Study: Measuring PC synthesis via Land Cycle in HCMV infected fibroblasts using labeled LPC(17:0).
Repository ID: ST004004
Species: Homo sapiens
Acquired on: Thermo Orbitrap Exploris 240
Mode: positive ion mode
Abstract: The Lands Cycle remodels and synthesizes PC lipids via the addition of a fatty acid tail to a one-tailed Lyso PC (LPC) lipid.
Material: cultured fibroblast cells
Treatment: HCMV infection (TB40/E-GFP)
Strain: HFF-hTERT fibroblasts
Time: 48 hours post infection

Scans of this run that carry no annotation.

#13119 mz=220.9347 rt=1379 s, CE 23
49.5857	31
50.0942	27
72.7805	26
73.8040	27
90.9767	100
161.3911	33
165.7691	30
166.8937	37
184.5214	28

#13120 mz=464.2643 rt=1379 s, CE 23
61.9342	86
62.9837	75
63.0089	84
239.9994	82
247.0732	73
267.8665	80
297.7670	79
311.8852	85
341.3208	100

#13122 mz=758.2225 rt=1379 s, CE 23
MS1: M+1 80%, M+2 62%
107.9669	5
149.0453	11
167.0556	7
176.8915	4
221.0847	16
225.0436	11
239.0942	23
281.0507	24
295.1033	10
299.0616	100
341.0186	10
355.0699	40
359.0287	35
415.0369	41
429.0886	62
429.1243	5
503.1071	52
727.0027	4
758.2209	7

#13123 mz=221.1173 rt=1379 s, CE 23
72.0903	7
90.9766	40
114.9778	7
152.8214	7
165.0543	11
173.8952	7
180.1133	7
221.1171	100

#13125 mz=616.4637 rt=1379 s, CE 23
134.1623	84
156.8247	81
277.2737	85
365.8100	100
428.7957	81
526.6218	94

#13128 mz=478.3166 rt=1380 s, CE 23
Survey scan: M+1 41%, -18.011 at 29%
56.0031	80
220.1048	93
381.4242	100
445.4204	80

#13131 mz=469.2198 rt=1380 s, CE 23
68.8842	26
104.9875	28
224.1408	28
249.2343	34
469.2196	100

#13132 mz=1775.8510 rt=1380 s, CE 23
162.3514	67
172.5892	71
309.4388	71
502.3018	86
788.2185	78
1090.0691	100

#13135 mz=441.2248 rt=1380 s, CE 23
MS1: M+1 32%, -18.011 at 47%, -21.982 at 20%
81.0154	4
134.0457	4
181.1602	4
181.9732	4
441.2249	100

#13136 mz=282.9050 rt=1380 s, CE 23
72.9179	79
88.9078	98
97.0054	86
97.0199	78
123.0588	85
136.0078	98
138.1667	100
150.9073	98

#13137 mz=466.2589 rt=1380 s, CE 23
65.3735	90
79.5003	90
80.7531	83
84.5834	93
85.3082	97
91.1126	88
132.9749	89
157.9214	100

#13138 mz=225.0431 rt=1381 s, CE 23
63.9067	33
88.9889	32
103.8853	32
110.1487	38
155.1058	31
225.0425	100

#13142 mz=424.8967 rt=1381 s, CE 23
74.0449	91
99.0103	78
129.1232	100
151.0339	77
216.0809	80
226.1280	83
257.8672	82
311.2147	91
356.8470	75
393.7350	80

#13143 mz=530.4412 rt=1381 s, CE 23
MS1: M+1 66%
65.2014	84
71.1875	84
74.3617	82
78.2229	73
78.8503	72
79.5469	74
85.4047	78
91.1412	74
112.0755	92
119.6317	80
127.9404	84
193.6364	73
193.6504	83
290.9727	100

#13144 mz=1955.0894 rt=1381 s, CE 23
241.3914	96
356.3382	92
403.6313	83
529.2983	100
601.5341	95
730.8525	85

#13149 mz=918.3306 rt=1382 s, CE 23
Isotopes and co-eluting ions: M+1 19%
325.1140	100
335.6972	62
522.9793	50
789.8736	51
841.4672	65

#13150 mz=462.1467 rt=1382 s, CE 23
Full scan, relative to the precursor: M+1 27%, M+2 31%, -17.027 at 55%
63.2974	71
82.2306	78
111.4969	100
120.6080	74
125.4688	74
141.4731	75
192.7514	72
288.4329	70
398.5525	79
404.7242	93

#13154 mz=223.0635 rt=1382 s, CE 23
141.0930	20
203.0852	93
203.8303	21
223.0638	100

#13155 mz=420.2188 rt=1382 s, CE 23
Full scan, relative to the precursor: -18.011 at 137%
64.0383	82
70.9150	78
141.1742	91
142.1494	100
142.8579	74
226.8411	96
274.9743	72
349.6698	91

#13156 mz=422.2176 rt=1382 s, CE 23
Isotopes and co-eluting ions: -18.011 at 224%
134.1749	93
136.8410	98
139.1178	100
206.1244	86
208.7680	83
259.8646	85
299.9565	84
334.2963	87
399.3726	94

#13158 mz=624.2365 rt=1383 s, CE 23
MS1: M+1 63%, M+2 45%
70.4584	80
71.4822	83
72.1028	80
84.4521	84
141.5606	87
153.7710	92
204.4460	80
242.5165	82
263.1990	89
276.6416	92
295.1032	100
450.5831	79

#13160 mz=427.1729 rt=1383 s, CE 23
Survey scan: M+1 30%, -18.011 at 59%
119.0474	11
129.9135	10
298.7996	10
322.9779	10
424.3208	11
427.1728	100

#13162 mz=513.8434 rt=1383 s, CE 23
133.0365	90
301.7769	92
433.9858	100
469.0292	91

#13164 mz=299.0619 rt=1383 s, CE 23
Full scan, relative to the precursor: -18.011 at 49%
103.9305	92
104.1074	100
215.1441	91
262.1891	94

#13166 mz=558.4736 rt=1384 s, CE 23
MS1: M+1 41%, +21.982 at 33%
166.1203	100
192.1923	96
225.0036	98
242.3015	90
250.1742	94

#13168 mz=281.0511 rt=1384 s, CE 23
50.4651	68
68.2824	70
113.6408	75
136.6605	68
187.7793	78
198.6130	72
252.8401	77
281.0510	100

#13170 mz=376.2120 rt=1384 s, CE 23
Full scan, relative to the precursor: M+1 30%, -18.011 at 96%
51.1735	80
61.4457	76
101.6539	75
123.8703	100
144.4647	87
164.5324	92
205.1804	79
362.9754	80

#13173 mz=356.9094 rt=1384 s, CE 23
54.9455	100
94.0415	91
163.0082	94
287.0059	98

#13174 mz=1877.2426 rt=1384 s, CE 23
194.8948	55
202.0889	100
204.1867	63
728.2300	62
739.6779	66
1178.3292	63
1423.7957	67
1504.4524	65
1692.1686	66

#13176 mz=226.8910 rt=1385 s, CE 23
161.0795	47
217.1723	47
219.9950	46
226.8913	100

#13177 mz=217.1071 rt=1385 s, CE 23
50.2448	18
52.2785	15
54.1964	18
105.3392	19
154.7679	17
179.4922	18
217.1076	100

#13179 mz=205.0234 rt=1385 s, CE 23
66.0607	11
88.9781	23
115.0639	10
128.0230	11
158.2063	11
205.0231	100

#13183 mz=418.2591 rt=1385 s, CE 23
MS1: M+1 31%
59.9697	91
89.0714	86
155.9160	99
217.8956	86
292.9811	96
352.8407	99
366.2473	100
379.6853	84

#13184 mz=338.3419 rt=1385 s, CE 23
54.9756	25
87.8642	25
121.0358	30
237.7865	28
245.1174	25
338.3420	100

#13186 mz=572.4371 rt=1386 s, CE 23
63.0320	87
106.0922	75
145.1433	100
175.8426	88
276.7185	84
363.8740	81
494.3408	89
515.7827	86
544.8658	89
548.8334	97

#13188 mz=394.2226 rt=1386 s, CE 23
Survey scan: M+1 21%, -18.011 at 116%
55.0392	92
56.9151	100
65.9393	94
75.8803	85
202.2034	95
211.1664	86
211.7975	88
252.2468	98
318.2257	92
388.3765	100

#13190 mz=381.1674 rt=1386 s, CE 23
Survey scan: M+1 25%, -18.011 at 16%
147.9018	5
202.0656	10
216.9563	5
381.1674	100

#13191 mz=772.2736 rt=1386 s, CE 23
89.0736	77
107.9666	93
115.9545	76
337.0322	76
337.9743	84
406.9021	79
567.8917	79
672.4672	100

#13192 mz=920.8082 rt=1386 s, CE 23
207.2174	91
261.9163	85
270.1062	94
340.2231	81
712.6077	100

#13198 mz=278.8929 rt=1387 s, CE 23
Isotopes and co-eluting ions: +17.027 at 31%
51.9980	94
80.9478	100
94.1303	92
167.9504	86
258.1775	88

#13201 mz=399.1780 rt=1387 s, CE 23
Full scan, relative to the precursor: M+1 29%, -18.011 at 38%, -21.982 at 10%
53.0766	2
71.9739	2
153.1337	2
399.1777	100

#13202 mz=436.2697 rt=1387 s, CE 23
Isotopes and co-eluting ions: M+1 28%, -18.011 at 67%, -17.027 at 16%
55.9171	100
59.8987	99
60.0724	86
99.0026	96
108.9485	85
111.8536	84
130.9411	88
304.0726	94

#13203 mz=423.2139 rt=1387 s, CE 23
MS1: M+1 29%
61.9512	8
69.8799	7
101.9188	9
115.1473	9
250.0889	11
423.2135	100

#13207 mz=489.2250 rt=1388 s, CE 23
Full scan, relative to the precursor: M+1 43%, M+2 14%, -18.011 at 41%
70.1850	6
206.7249	7
298.8095	7
398.7326	8
489.2248	100

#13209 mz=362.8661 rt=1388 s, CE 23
69.9072	69
78.9856	71
86.9267	64
94.1218	68
100.0008	59
233.0544	100
308.8843	60

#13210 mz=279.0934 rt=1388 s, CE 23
52.0435	25
62.0554	34
78.0284	25
137.1798	28
183.0702	26
202.0889	57
279.0931	100

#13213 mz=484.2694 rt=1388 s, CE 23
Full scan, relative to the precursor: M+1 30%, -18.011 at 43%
92.0199	64
95.9643	58
182.8487	57
279.2451	54
295.1535	58
306.8469	63
316.6945	51
484.2760	100

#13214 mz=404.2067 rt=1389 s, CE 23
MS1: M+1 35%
51.4167	100
53.2026	85
64.7378	88
133.1678	96
139.2977	85
354.9396	97

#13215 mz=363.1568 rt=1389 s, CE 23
233.0541	13
294.8781	14
298.7188	11
363.1569	100

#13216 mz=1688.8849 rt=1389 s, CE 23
202.0888	100
208.0421	56
311.9685	53
343.1697	50
359.5616	53
693.8734	52
969.6409	56
1025.4346	57

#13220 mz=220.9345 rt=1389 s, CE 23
69.9247	19
73.9809	15
90.9766	100
